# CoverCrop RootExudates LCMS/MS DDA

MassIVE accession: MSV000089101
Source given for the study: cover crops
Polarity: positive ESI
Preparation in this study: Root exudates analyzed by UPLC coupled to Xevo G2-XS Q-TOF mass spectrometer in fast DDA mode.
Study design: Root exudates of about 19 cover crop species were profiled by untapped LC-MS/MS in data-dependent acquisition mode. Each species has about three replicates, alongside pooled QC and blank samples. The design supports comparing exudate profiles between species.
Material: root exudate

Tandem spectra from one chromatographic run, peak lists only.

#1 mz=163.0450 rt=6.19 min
<67.0583, 75>|<77.0353, 502>|<77.0408, 999>|<78.0480, 150>|<91.0558, 140>|<101.0507, 99>|<105.0314, 900>|<105.0409, 115>|<106.0340, 82>|<106.0411, 166>|<107.0708, 89>|<107.0915, 196>|<115.0508, 83>|<115.0591, 67>|<123.0146, 67>|<128.0558, 67>|<135.0244, 62>|<137.0412, 75>

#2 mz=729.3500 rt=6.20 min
<319.1435, 295>|<393.2213, 42>|<464.1932, 77>|<607.0493, 72>|<711.3531, 999>|<712.3531, 385>

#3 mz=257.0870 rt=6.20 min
<91.0555, 999>|<91.0624, 231>|<95.0917, 305>|<105.0317, 259>|<105.0720, 236>|<115.0542, 196>|<128.0590, 266>|<129.0724, 351>|<131.0869, 340>|<133.0620, 197>|<141.0668, 260>|<155.0818, 190>|<155.0918, 290>|<167.0844, 217>|<168.0905, 187>|<171.0824, 260>|<178.0864, 187>|<183.1155, 433>

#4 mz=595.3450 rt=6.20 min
<105.0690, 417>|<156.1042, 569>|<184.1322, 468>|<194.1236, 544>|<256.2149, 556>|<257.0621, 481>|<262.1656, 620>|<371.1107, 733>|<386.1090, 430>|<395.1572, 468>|<441.2000, 999>|<462.2113, 809>|<481.8979, 809>|<505.3875, 518>|<531.4514, 531>|<563.2399, 455>|<577.3716, 990>|<578.2643, 607>

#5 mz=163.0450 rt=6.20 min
<52.0293, 129>|<65.0337, 61>|<77.0398, 786>|<78.0439, 169>|<80.9494, 253>|<95.0866, 45>|<105.0336, 999>|<105.0409, 426>|<105.0690, 99>|<107.0873, 63>|<108.0916, 58>|<115.0523, 56>|<119.0874, 96>

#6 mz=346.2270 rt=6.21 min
<102.0552, 156>|<102.0607, 118>|<116.0722, 647>|<121.0756, 46>|<133.0638, 50>|<157.1097, 55>|<174.0774, 999>|<175.0786, 56>|<208.0933, 181>|<260.0990, 50>|<265.1990, 141>|<268.2299, 128>|<285.0819, 54>|<301.0596, 70>|<305.2043, 46>|<323.1775, 51>|<328.2512, 92>|<328.2679, 54>

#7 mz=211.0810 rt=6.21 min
<91.0551, 320>|<115.0493, 174>|<129.0660, 254>|<129.0751, 157>|<141.0722, 500>|<153.0738, 456>|<154.0802, 311>|<155.0793, 297>|<155.0868, 532>|<165.0714, 210>|<167.0862, 328>|<168.0917, 303>|<178.0801, 999>|<181.0610, 239>|<181.0697, 553>|<182.0757, 169>|<195.0844, 208>|<196.0875, 221>

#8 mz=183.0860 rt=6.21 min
<91.0549, 142>|<97.9707, 94>|<100.9573, 95>|<105.0698, 117>|<115.0554, 336>|<128.0622, 170>|<129.0701, 105>|<141.0708, 485>|<142.0750, 399>|<152.0634, 410>|<153.0714, 999>|<154.0759, 261>|<155.0824, 467>|<155.0905, 564>|<165.0747, 257>|<167.0798, 171>|<167.0900, 488>|<168.0933, 702>

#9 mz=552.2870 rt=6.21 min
<167.0379, 486>|<205.1357, 458>|<229.1979, 749>|<241.2036, 458>|<257.1965, 874>|<275.2142, 458>|<277.2204, 639>|<285.1303, 583>|<303.2006, 583>|<328.2286, 569>|<348.1562, 791>|<455.2903, 639>|<491.2125, 680>|<492.3776, 999>|<521.3198, 597>|<534.2922, 610>|<534.3533, 569>|<535.2226, 624>

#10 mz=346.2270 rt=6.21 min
<97.0200, 157>|<102.0548, 192>|<107.0562, 138>|<116.0706, 620>|<116.0772, 159>|<123.1141, 125>|<165.1055, 147>|<174.0715, 565>|<174.0826, 999>|<190.0846, 140>|<208.0945, 610>|<211.1138, 166>|<217.1712, 151>|<219.1106, 136>|<247.1094, 160>|<248.0939, 140>|<268.2373, 326>|<285.0801, 166>

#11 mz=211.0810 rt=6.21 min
<116.0598, 166>|<128.0640, 286>|<141.0664, 223>|<141.0742, 181>|<152.0645, 208>|<153.0675, 323>|<153.0752, 266>|<155.0856, 458>|<156.0928, 181>|<167.0833, 306>|<167.0944, 166>|<168.0961, 157>|<178.0803, 999>|<181.0667, 877>|<181.0772, 276>|<182.0702, 268>|<193.1094, 160>|<196.0893, 272>

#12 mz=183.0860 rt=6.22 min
<77.0384, 198>|<91.0566, 287>|<115.0554, 385>|<116.0649, 109>|<128.0614, 195>|<129.0697, 190>|<141.0645, 140>|<141.0743, 878>|<142.0694, 137>|<142.0755, 250>|<152.0618, 338>|<153.0716, 999>|<154.0748, 525>|<155.0836, 333>|<155.0919, 334>|<165.0712, 301>|<167.0899, 283>|<168.0938, 904>

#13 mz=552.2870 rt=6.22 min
<133.0842, 943>|<257.1912, 886>|<285.1125, 698>|<301.0890, 811>|<303.1899, 792>|<343.1645, 641>|<345.1030, 773>|<412.1992, 999>|<442.2178, 867>|<516.1561, 698>|<516.3077, 887>|<526.7123, 792>|<529.7537, 848>|<533.2091, 660>|<534.2870, 830>|<534.3964, 962>|<535.2416, 792>|<535.3033, 736>

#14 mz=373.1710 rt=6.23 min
<126.0285, 485>|<144.1105, 500>|<176.1470, 542>|<186.0821, 614>|<193.1340, 557>|<201.0863, 571>|<223.0010, 699>|<242.1234, 600>|<261.0631, 685>|<274.1769, 514>|<276.1988, 600>|<289.2737, 699>|<292.2065, 600>|<305.2134, 542>|<330.2151, 628>|<331.2503, 514>|<338.1891, 514>|<355.1891, 999>

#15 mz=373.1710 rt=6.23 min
<105.0697, 351>|<126.0580, 563>|<143.1200, 369>|<144.0979, 425>|<145.1075, 351>|<197.0469, 425>|<222.1025, 342>|<261.0587, 508>|<267.1406, 342>|<291.1177, 369>|<292.2093, 388>|<308.0876, 896>|<323.2375, 831>|<332.2063, 402>|<333.1728, 369>|<333.2240, 342>|<355.1940, 580>|<373.1716, 999>

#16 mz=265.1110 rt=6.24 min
<93.0761, 91>|<103.0566, 89>|<121.0280, 138>|<129.0205, 109>|<131.0873, 82>|<136.9373, 95>|<143.0911, 111>|<145.0826, 84>|<149.0223, 999>|<149.0321, 271>|<150.0233, 129>|<150.0314, 101>|<175.0882, 128>|<206.1631, 115>|<207.0655, 272>|<222.2149, 76>|<236.1460, 93>|<242.0284, 82>

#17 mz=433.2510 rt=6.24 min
<100.1109, 552>|<100.1171, 371>|<119.0858, 371>|<158.0917, 999>|<169.1089, 736>|<180.1814, 637>|<200.1647, 447>|<205.1695, 599>|<276.2141, 933>|<280.0643, 666>|<300.2036, 476>|<327.2151, 438>|<334.2267, 707>|<341.2185, 466>|<349.0249, 504>|<372.1120, 590>|<415.3064, 780>|<416.3198, 495>

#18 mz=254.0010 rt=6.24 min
<81.0669, 115>|<118.0450, 360>|<153.0644, 148>|<156.0604, 145>|<158.0989, 135>|<159.0860, 217>|<180.0722, 125>|<182.0982, 224>|<194.1957, 138>|<195.1031, 145>|<197.0544, 351>|<197.0642, 999>|<224.1408, 184>|<225.0522, 214>|<225.1539, 146>|<226.0608, 199>|<237.1443, 148>|<239.1731, 153>

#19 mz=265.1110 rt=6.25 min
<82.0838, 94>|<98.0716, 102>|<121.0244, 124>|<121.0317, 295>|<131.0875, 60>|<145.0815, 129>|<148.0730, 80>|<149.0243, 999>|<154.0191, 64>|<179.0858, 56>|<181.1067, 70>|<189.0488, 84>|<189.0642, 116>|<194.0963, 90>|<207.0685, 56>|<209.1295, 64>|<236.1399, 94>|<250.1613, 90>

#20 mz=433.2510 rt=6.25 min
<100.1155, 975>|<115.0636, 559>|<137.0547, 535>|<139.0503, 523>|<217.1074, 999>|<238.1323, 511>|<256.0677, 476>|<270.2344, 559>|<280.0781, 547>|<285.1426, 678>|<308.2335, 690>|<351.0755, 488>|<351.0952, 702>|<387.1991, 702>|<397.2913, 725>|<411.2293, 595>|<415.2954, 642>|<415.3123, 999>

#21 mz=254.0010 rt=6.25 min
<89.0404, 179>|<105.0706, 212>|<108.0861, 299>|<118.0409, 863>|<129.0668, 207>|<137.0233, 222>|<138.0380, 454>|<152.0627, 193>|<158.0807, 183>|<181.0776, 290>|<196.0571, 198>|<197.0619, 994>|<199.1216, 314>|<224.1456, 999>|<225.0571, 203>|<225.1471, 404>|<226.0701, 398>|<239.1637, 343>

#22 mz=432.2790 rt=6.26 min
<100.1128, 154>|<137.0978, 156>|<207.1480, 135>|<253.1436, 135>|<255.1886, 126>|<257.1280, 128>|<259.1410, 142>|<290.1842, 211>|<293.2234, 124>|<350.1577, 128>|<351.1006, 144>|<359.2120, 149>|<388.3409, 227>|<414.1682, 438>|<414.1879, 190>|<414.2863, 237>|<414.3011, 999>|<414.3231, 158>

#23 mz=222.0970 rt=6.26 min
<97.9703, 75>|<152.0672, 62>|<153.0648, 48>|<153.0738, 103>|<165.0703, 79>|<166.0889, 54>|<179.0935, 58>|<180.0821, 105>|<181.0865, 58>|<190.0744, 62>|<191.0719, 92>|<203.0868, 60>|<206.0937, 134>|<206.1016, 89>|<207.1067, 999>|<208.1086, 48>|<208.1222, 77>|<220.1146, 68>

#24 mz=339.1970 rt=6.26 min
<100.0379, 513>|<100.0460, 248>|<112.0394, 999>|<117.0777, 440>|<129.0681, 235>|<130.0532, 168>|<140.0353, 469>|<151.0544, 174>|<158.0461, 488>|<182.1139, 481>|<182.1236, 924>|<194.1153, 569>|<194.1268, 221>|<212.1423, 158>|<240.1187, 333>|<240.1351, 166>|<241.1318, 194>|<257.1707, 197>

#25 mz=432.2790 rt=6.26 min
<112.1132, 214>|<155.0818, 221>|<209.2104, 308>|<229.0506, 190>|<245.1878, 237>|<248.1234, 227>|<306.1854, 239>|<333.1676, 280>|<337.1690, 180>|<342.2482, 227>|<350.2304, 423>|<351.0919, 317>|<391.2184, 326>|<414.1676, 186>|<414.1947, 283>|<414.3018, 999>|<415.1718, 174>|<415.3026, 733>

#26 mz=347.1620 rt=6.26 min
<85.0426, 116>|<120.0785, 161>|<139.0059, 312>|<160.1174, 124>|<175.1427, 111>|<189.0250, 106>|<196.1705, 103>|<199.1216, 129>|<201.1307, 227>|<229.0543, 106>|<238.1060, 999>|<248.1081, 278>|<263.1024, 114>|<265.1856, 116>|<273.1895, 330>|<273.2138, 219>|<275.2225, 100>|<285.1541, 248>

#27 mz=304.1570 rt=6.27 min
<94.0676, 350>|<110.1066, 334>|<121.0690, 501>|<123.0894, 573>|<165.0798, 446>|<206.1262, 692>|<216.0948, 855>|<216.1025, 329>|<217.0977, 540>|<217.1078, 359>|<222.1482, 999>|<226.0741, 478>|<231.1126, 342>|<241.1015, 788>|<244.1093, 414>|<261.2478, 398>|<286.2529, 859>|<286.2646, 768>

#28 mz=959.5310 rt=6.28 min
<129.0585, 84>|<147.0683, 49>|<309.1216, 51>|<321.0935, 41>|<421.3482, 172>|<439.3577, 535>|<440.3586, 125>|<457.3682, 999>|<458.3703, 267>|<458.3950, 59>|<598.3947, 43>|<615.3877, 309>|<616.3871, 69>|<633.3951, 118>|<634.3989, 48>|<651.4156, 65>|<813.4678, 141>|<814.4633, 83>

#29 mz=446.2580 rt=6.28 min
<102.0939, 999>|<102.1045, 244>|<135.0801, 863>|<135.0975, 500>|<173.0981, 242>|<186.1444, 326>|<196.1745, 255>|<265.1115, 250>|<287.1982, 423>|<308.1004, 266>|<329.1688, 358>|<332.1619, 266>|<347.2260, 273>|<347.2418, 558>|<364.1326, 239>|<364.1621, 244>|<374.1327, 358>|<404.2473, 798>

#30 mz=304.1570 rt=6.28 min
<91.0619, 594>|<117.0707, 544>|<131.0880, 582>|<173.0566, 556>|<175.0160, 632>|<181.0659, 645>|<200.1297, 607>|<205.1398, 506>|<206.0574, 582>|<216.0935, 493>|<217.1018, 696>|<222.1440, 493>|<241.1017, 999>|<244.1547, 822>|<249.1600, 544>|<259.1128, 506>|<263.1672, 873>|<268.1727, 683>

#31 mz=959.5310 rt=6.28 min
<147.0675, 44>|<339.0936, 50>|<421.3434, 147>|<439.3593, 516>|<440.3665, 130>|<457.3690, 999>|<458.3669, 105>|<458.3873, 68>|<615.3869, 115>|<615.4095, 93>|<616.3901, 99>|<633.3938, 87>|<634.4013, 49>|<813.4700, 95>|<814.4686, 84>

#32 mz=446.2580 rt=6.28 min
<102.0927, 999>|<133.0690, 246>|<135.0800, 557>|<149.0350, 379>|<149.0739, 250>|<173.0966, 398>|<209.1179, 429>|<233.0858, 279>|<243.1100, 241>|<251.1683, 712>|<252.1807, 266>|<280.0920, 275>|<302.2216, 441>|<310.2454, 287>|<347.2224, 358>|<347.2443, 391>|<404.2351, 390>|<404.2496, 388>

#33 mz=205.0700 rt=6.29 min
<127.0549, 232>|<128.0643, 100>|<165.0736, 86>|<178.0767, 236>|<178.0909, 91>|<189.0707, 321>|<190.0777, 770>|<191.0774, 47>|<202.0791, 444>|<203.0871, 999>

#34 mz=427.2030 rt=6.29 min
<112.1111, 115>|<114.0576, 139>|<114.0962, 136>|<142.1219, 999>|<155.1079, 184>|<165.1045, 128>|<242.2120, 836>|<271.1657, 107>|<285.1255, 139>|<304.9432, 104>|<305.0763, 578>|<314.2375, 161>|<314.2466, 320>|<322.6664, 120>|<327.1897, 147>|<386.1674, 165>|<387.1700, 193>|<387.1815, 274>

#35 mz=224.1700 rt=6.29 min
<95.0871, 118>|<97.1047, 132>|<97.9449, 185>|<97.9704, 999>|<125.1207, 123>|<141.0719, 167>|<142.1221, 288>|<147.0130, 235>|<148.0130, 132>|<163.0102, 112>|<168.0910, 138>|<181.0903, 120>|<182.0990, 123>|<195.0982, 115>|<208.1133, 143>|<208.1209, 287>|<209.1197, 238>|<209.1273, 123>

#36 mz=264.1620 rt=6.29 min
<93.0358, 60>|<107.0175, 67>|<119.0855, 131>|<121.0220, 66>|<121.0307, 66>|<121.0402, 118>|<121.1036, 97>|<129.0762, 78>|<136.0819, 62>|<145.0874, 142>|<149.0233, 999>|<159.1201, 85>|<164.0358, 110>|<169.0743, 79>|<182.1216, 109>|<233.1162, 62>|<249.1401, 64>|<249.1516, 63>

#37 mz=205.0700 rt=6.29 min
<122.9732, 96>|<127.0546, 647>|<128.0673, 295>|<128.0772, 83>|<131.0977, 118>|<165.0710, 89>|<165.0811, 85>|<177.0723, 96>|<178.0792, 101>|<179.0732, 77>|<189.0685, 151>|<189.0782, 116>|<190.0786, 667>|<202.0743, 87>|<202.0824, 134>|<202.0899, 99>|<203.0805, 349>|<203.0885, 999>

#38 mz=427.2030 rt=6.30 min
<112.1149, 133>|<142.1160, 205>|<142.1277, 663>|<142.1360, 144>|<161.1024, 170>|<169.1411, 131>|<211.0553, 123>|<242.2099, 999>|<242.2225, 285>|<256.1012, 125>|<265.1771, 157>|<265.1936, 123>|<305.0737, 243>|<314.2309, 245>|<346.2681, 138>|<387.1684, 138>|<387.1862, 402>|<410.3373, 150>

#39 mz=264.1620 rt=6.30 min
<55.0552, 72>|<93.0757, 72>|<121.0279, 282>|<121.0702, 86>|<125.0284, 117>|<133.9124, 72>|<146.1069, 91>|<148.1174, 84>|<149.0235, 999>|<164.0384, 107>|<182.1259, 112>|<205.0062, 69>|<207.0637, 112>|<223.0789, 79>|<234.1569, 88>|<236.1594, 279>|<247.1518, 110>|<249.1439, 72>

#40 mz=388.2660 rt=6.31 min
<178.1329, 50>|<191.1191, 155>|<260.2127, 999>|<261.2170, 165>|<288.2079, 321>|<289.2122, 67>|<306.2156, 144>|<306.2297, 52>

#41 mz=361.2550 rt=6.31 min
<179.1195, 240>|<197.1319, 192>|<261.2004, 83>|<279.2059, 999>|<280.2117, 86>

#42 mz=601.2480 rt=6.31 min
<86.0954, 136>|<105.0350, 311>|<120.0819, 133>|<146.0607, 677>|<146.0718, 266>|<162.0541, 385>|<174.1317, 171>|<231.1509, 574>|<232.1615, 118>|<259.1441, 999>|<275.1398, 247>|<282.1107, 162>|<295.1647, 235>|<307.1192, 190>|<321.1505, 170>|<383.1906, 117>|<392.2014, 248>|<440.2215, 116>

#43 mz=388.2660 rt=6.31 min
<163.1271, 47>|<191.1158, 145>|<191.1250, 89>|<260.2129, 999>|<261.2163, 139>|<288.2050, 227>|<289.2131, 91>|<306.2196, 207>

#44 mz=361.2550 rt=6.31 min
<179.1192, 261>|<197.1274, 207>|<197.1359, 69>|<261.1971, 103>|<279.2068, 999>|<280.2207, 41>

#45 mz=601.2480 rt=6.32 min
<105.0337, 130>|<117.0620, 178>|<118.0730, 95>|<146.0625, 418>|<162.0561, 505>|<231.1544, 128>|<232.1650, 170>|<259.1447, 999>|<275.1342, 281>|<282.1049, 101>|<282.1247, 203>|<307.1143, 238>|<392.2026, 105>|<420.1862, 102>|<440.2439, 135>|<457.2248, 174>|<470.2713, 108>|<584.2843, 154>

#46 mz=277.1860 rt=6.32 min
<81.0706, 389>|<91.0559, 999>|<93.0691, 329>|<105.0696, 449>|<106.0785, 193>|<107.0837, 545>|<107.0895, 373>|<117.0733, 209>|<119.0889, 229>|<131.0900, 309>|<133.1019, 347>|<147.1231, 239>|<161.1293, 190>|<163.1212, 160>|<165.0753, 157>|<199.0403, 184>|<201.0509, 346>|<248.1549, 160>

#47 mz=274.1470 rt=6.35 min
<77.0445, 549>|<95.0919, 422>|<105.0416, 788>|<119.0220, 746>|<121.0935, 436>|<131.0930, 464>|<132.0867, 690>|<136.0951, 690>|<145.0702, 577>|<157.1002, 633>|<169.1089, 478>|<179.0397, 591>|<192.1416, 577>|<192.1806, 999>|<193.1880, 422>|<205.1012, 577>|<215.1155, 802>|<228.1695, 450>

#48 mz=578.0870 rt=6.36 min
<149.0233, 613>|<207.0655, 999>|<208.0691, 77>|<297.0418, 55>|<352.9951, 100>|<355.0796, 194>|<356.0839, 40>|<411.0380, 661>|<412.0410, 115>

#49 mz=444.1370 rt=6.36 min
<202.1178, 69>|<247.0606, 114>|<263.2146, 52>|<273.0736, 487>|<273.1592, 63>|<274.0714, 55>|<277.1717, 65>|<278.1380, 194>|<298.0955, 59>|<328.2116, 69>|<345.0582, 999>|<345.2216, 52>|<346.2901, 67>|<347.0845, 56>|<385.0176, 65>|<385.8599, 52>|<403.2225, 86>|<426.2477, 56>

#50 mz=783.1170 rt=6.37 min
<149.0198, 24>|<207.0661, 152>|<208.0732, 52>|<352.9913, 36>|<411.0435, 358>|<411.1198, 40>|<412.0550, 50>|<477.3056, 37>|<511.6643, 22>|<513.3154, 24>|<556.6407, 26>|<559.0572, 45>|<568.7063, 32>|<575.1832, 39>|<582.2784, 27>|<595.1660, 24>|<766.2950, 28>|<783.1263, 999>

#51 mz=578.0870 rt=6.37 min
<149.0238, 627>|<207.0652, 999>|<208.0677, 63>|<353.0004, 93>|<355.0825, 223>|<356.0846, 51>|<411.0388, 700>|<412.0441, 120>

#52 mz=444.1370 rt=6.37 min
<164.0739, 179>|<207.0733, 170>|<212.1727, 152>|<212.1842, 193>|<246.1267, 179>|<247.0623, 158>|<273.0780, 245>|<273.0866, 111>|<278.1320, 246>|<316.2178, 129>|<331.2570, 125>|<345.0584, 999>|<346.0607, 105>|<346.0790, 186>|<362.2192, 111>|<426.0998, 97>|<426.3176, 121>|<444.1348, 99>

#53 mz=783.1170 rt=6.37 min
<149.0303, 64>|<207.0683, 51>|<353.0023, 36>|<388.1859, 31>|<411.0316, 139>|<411.0468, 141>|<428.1678, 39>|<527.3380, 52>|<555.1375, 44>|<597.0847, 53>|<597.5777, 38>|<608.2581, 39>|<617.0825, 35>|<652.8325, 43>|<697.5178, 62>|<722.9285, 39>|<769.3574, 32>|<783.1230, 999>

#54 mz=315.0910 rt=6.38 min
<67.0596, 130>|<95.0916, 126>|<143.0968, 190>|<144.0789, 225>|<147.1226, 221>|<159.1242, 202>|<214.1203, 262>|<214.1307, 272>|<216.0807, 211>|<232.1036, 170>|<232.1179, 364>|<233.1138, 999>|<233.1289, 612>|<241.2056, 289>|<270.2368, 459>|<287.1736, 174>|<298.2462, 142>|<307.1389, 154>

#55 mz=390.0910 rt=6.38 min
<149.0239, 999>|<207.0652, 399>|<264.1214, 49>|<280.2008, 40>|<291.2165, 61>|<297.0422, 230>|<355.0863, 73>|<373.2930, 55>

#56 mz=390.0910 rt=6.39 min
<121.0277, 102>|<149.0243, 999>|<152.1046, 111>|<163.1612, 81>|<183.1178, 126>|<207.0546, 76>|<207.0662, 583>|<208.0727, 75>|<220.1999, 77>|<247.2121, 77>|<250.1521, 72>|<281.1994, 128>|<291.2014, 130>|<297.0432, 279>|<355.0830, 94>|<372.2695, 89>|<373.1803, 117>|<373.2927, 194>

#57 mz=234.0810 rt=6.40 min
<91.0566, 99>|<95.0510, 69>|<105.0346, 134>|<105.0756, 78>|<106.0716, 60>|<107.0496, 999>|<107.0893, 65>|<115.0541, 246>|<117.0707, 347>|<128.0625, 87>|<130.0783, 197>|<132.0600, 61>|<135.0796, 603>|<135.0896, 151>|<145.0636, 137>|<147.0797, 66>|<161.0993, 57>|<173.0941, 55>

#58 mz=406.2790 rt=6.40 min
<112.1135, 43>|<116.0357, 150>|<154.1248, 62>|<180.1107, 53>|<198.1127, 119>|<207.1354, 54>|<209.2019, 999>|<210.1998, 43>|<210.2068, 106>|<225.1450, 45>|<288.2017, 51>|<288.2135, 44>|<289.1943, 56>|<297.2201, 211>|<307.2148, 70>|<307.2285, 53>|<362.3068, 44>|<406.2741, 52>

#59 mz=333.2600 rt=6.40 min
<112.1117, 227>|<112.1176, 61>|<126.1286, 999>|<127.1333, 116>

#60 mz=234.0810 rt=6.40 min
<77.0414, 75>|<91.0527, 116>|<91.0611, 42>|<105.0335, 151>|<105.0677, 70>|<105.0753, 49>|<107.0497, 999>|<108.0536, 50>|<115.0537, 131>|<117.0697, 187>|<128.0632, 52>|<135.0798, 716>|<136.0834, 43>|<145.0667, 130>|<145.1004, 64>|<147.0799, 53>|<158.0765, 57>|<161.0998, 60>

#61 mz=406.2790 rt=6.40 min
<112.1156, 91>|<116.0382, 97>|<127.1241, 58>|<154.1214, 99>|<198.1132, 188>|<207.1249, 63>|<209.2022, 999>|<210.2064, 80>|<289.1992, 47>|<297.2199, 176>|<298.2368, 57>|<349.2835, 63>|<378.3036, 40>|<406.2774, 65>

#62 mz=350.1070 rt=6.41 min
<83.0840, 671>|<95.0850, 561>|<101.0663, 780>|<119.0865, 725>|<123.0402, 534>|<138.0384, 561>|<141.0689, 506>|<155.0715, 657>|<172.0552, 479>|<204.9798, 835>|<205.0922, 602>|<207.1282, 999>|<221.1131, 492>|<250.1868, 465>|<251.1449, 931>|<265.2766, 479>|<269.1969, 479>|<309.1517, 575>

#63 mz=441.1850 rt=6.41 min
<55.0605, 657>|<100.1085, 999>|<105.0373, 670>|<112.1188, 683>|<116.1160, 447>|<140.1076, 447>|<233.1273, 460>|<270.2414, 710>|<296.0978, 460>|<297.1501, 460>|<323.2147, 434>|<343.2839, 946>|<394.2435, 460>|<400.1239, 618>|<400.2299, 644>|<401.2135, 960>|<414.3047, 460>|<424.2718, 565>

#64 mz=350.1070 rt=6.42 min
<107.0504, 644>|<119.0922, 815>|<137.0996, 552>|<160.0476, 565>|<163.1130, 776>|<175.1570, 565>|<179.1183, 999>|<197.1042, 657>|<207.0618, 526>|<223.1007, 657>|<235.1394, 513>|<252.0379, 592>|<252.1309, 519>|<269.0947, 732>|<269.1452, 565>|<274.1145, 618>|<309.1157, 631>|<333.2120, 762>

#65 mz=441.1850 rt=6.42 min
<95.0884, 393>|<100.1167, 999>|<112.1094, 659>|<112.1169, 417>|<114.0924, 383>|<129.0579, 404>|<222.1193, 353>|<233.1248, 323>|<283.1641, 454>|<287.0626, 424>|<299.1702, 444>|<327.1705, 515>|<355.0111, 414>|<359.1416, 383>|<360.2199, 373>|<379.1260, 333>|<399.2708, 424>|<400.2162, 797>

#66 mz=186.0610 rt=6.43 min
<77.0423, 201>|<104.0563, 53>|<115.0563, 234>|<117.0733, 100>|<118.0659, 999>|<119.0682, 84>|<128.0615, 96>|<130.0638, 66>|<141.0686, 66>|<143.0727, 716>|<144.0812, 104>|<157.0843, 104>|<157.0947, 172>|<158.0963, 226>|<158.1052, 82>|<159.1036, 83>|<167.0789, 65>|<170.0625, 65>

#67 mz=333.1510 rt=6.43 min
<112.1140, 108>|<126.1324, 108>|<134.0925, 999>|<135.0967, 115>|<150.0918, 245>|<152.0620, 99>|<156.1041, 277>|<166.0543, 102>|<175.1161, 104>|<178.0827, 492>|<178.0917, 416>|<179.0903, 208>|<179.1017, 157>|<213.0952, 109>|<237.1915, 208>|<251.2095, 97>|<274.1366, 113>|<298.2680, 115>

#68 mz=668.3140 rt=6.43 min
<97.0260, 121>|<97.0331, 81>|<144.0994, 158>|<144.1079, 93>|<270.1339, 999>|<271.1304, 92>|<271.1396, 260>|<288.1425, 155>|<288.1588, 122>|<373.1448, 75>|<397.8404, 89>|<506.2012, 282>|<514.2758, 89>|<524.2095, 839>|<525.2210, 110>|<611.3373, 94>|<651.3187, 74>|<668.3075, 638>

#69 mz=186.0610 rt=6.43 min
<77.0378, 85>|<115.0555, 275>|<116.0627, 88>|<117.0528, 67>|<117.0595, 95>|<117.0713, 49>|<118.0638, 999>|<129.0653, 53>|<130.0766, 55>|<141.0722, 52>|<143.0738, 942>|<144.0762, 100>|<157.0888, 107>|<158.0956, 193>|<159.1023, 52>|<166.0670, 49>|<167.0728, 55>|<170.0591, 56>

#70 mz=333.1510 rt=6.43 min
<119.0871, 64>|<126.1346, 68>|<128.1148, 81>|<133.0699, 72>|<134.0891, 173>|<134.0954, 563>|<135.0120, 90>|<135.1027, 107>|<150.0908, 122>|<156.0995, 326>|<178.0816, 999>|<178.0912, 416>|<206.1045, 69>|<206.1223, 63>|<251.1824, 190>|<269.1958, 64>|<293.1806, 129>|<316.2230, 80>

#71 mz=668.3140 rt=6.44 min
<97.0296, 96>|<144.1046, 423>|<237.0877, 98>|<240.1828, 83>|<252.1246, 91>|<253.1454, 100>|<270.1328, 999>|<271.1405, 96>|<288.1437, 172>|<304.2110, 100>|<338.1190, 85>|<362.2188, 89>|<506.1974, 117>|<507.0578, 96>|<515.1517, 91>|<524.2125, 564>|<525.2094, 122>|<622.5319, 105>

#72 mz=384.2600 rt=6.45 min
<302.2111, 999>|<303.2118, 105>

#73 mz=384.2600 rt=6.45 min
<302.2135, 999>|<303.2149, 197>|<324.2534, 48>

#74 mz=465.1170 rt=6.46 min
<137.0965, 324>|<149.0305, 456>|<149.0706, 999>|<156.1015, 447>|<207.0618, 402>|<207.0708, 360>|<229.0470, 368>|<236.0964, 464>|<236.1725, 500>|<242.1429, 394>|<250.1964, 596>|<267.2139, 421>|<347.1845, 307>|<348.6501, 421>|<366.2286, 394>|<444.1825, 377>|<448.2090, 359>|<448.2400, 394>
